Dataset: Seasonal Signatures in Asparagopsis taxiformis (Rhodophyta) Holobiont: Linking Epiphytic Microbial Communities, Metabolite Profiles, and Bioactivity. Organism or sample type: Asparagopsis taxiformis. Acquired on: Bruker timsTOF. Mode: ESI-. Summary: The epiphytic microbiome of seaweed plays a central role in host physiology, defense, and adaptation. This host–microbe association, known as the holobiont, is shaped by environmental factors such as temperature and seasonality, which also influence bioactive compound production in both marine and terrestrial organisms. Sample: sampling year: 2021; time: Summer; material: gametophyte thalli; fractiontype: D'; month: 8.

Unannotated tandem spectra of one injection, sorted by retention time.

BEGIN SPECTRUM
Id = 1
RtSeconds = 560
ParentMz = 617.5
   Ion m/z   Relative
     126.9        100
     363.2         97
     531.4         67
     532.4         41
     601.4         76
     602.4         31
     602.5         26
     617.5         36
END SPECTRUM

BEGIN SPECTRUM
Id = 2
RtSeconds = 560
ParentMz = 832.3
   Ion m/z   Relative
     126.9        100
     312.3         70
     313.3         19
     785.7         41
     787.7         20
END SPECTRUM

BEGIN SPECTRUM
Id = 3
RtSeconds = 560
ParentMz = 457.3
   Ion m/z   Relative
     101.1         35
     126.9         68
     248.7         35
     411.2         48
     457.3        100
END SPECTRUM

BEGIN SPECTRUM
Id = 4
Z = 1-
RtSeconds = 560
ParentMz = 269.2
   Ion m/z   Relative
     254.2          2
     269.2          2
     269.2          2
     269.2        100
END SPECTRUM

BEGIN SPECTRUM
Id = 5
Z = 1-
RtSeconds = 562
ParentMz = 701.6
   Ion m/z   Relative
     312.3         17
     313.3          7
     476.3          4
     516.3          5
     641.6        100
     642.6         38
     643.6         13
     655.4          4
END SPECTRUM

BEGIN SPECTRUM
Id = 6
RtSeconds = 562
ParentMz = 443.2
   Ion m/z   Relative
     113.0        100
     365.2         51
END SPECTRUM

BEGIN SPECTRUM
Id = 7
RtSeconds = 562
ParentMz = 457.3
   Ion m/z   Relative
     199.2         26
     225.1        100
     411.3         40
     457.3         52
END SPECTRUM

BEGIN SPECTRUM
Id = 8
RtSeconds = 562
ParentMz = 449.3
   Ion m/z   Relative
     356.8         17
     363.2        100
     364.2         48
     433.3         75
     434.3         16
END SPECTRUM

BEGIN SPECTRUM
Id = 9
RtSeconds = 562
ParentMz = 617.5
   Ion m/z   Relative
     126.9        100
     363.2         39
     364.2         26
     531.4         83
     532.4         50
     601.5         88
     602.5         49
     617.5         21
END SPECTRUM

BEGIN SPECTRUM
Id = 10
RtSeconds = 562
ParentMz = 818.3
   Ion m/z   Relative
     126.9        100
     157.1         30
END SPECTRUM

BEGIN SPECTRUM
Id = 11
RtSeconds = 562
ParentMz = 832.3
   Ion m/z   Relative
     126.9        100
     312.3         22
     313.3         22
     642.1         19
     785.7         50
     786.7         27
     787.7         19
END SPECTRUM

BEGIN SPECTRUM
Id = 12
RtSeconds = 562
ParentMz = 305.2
   Ion m/z   Relative
     219.1         67
     289.2         77
     305.2         51
     305.2        100
END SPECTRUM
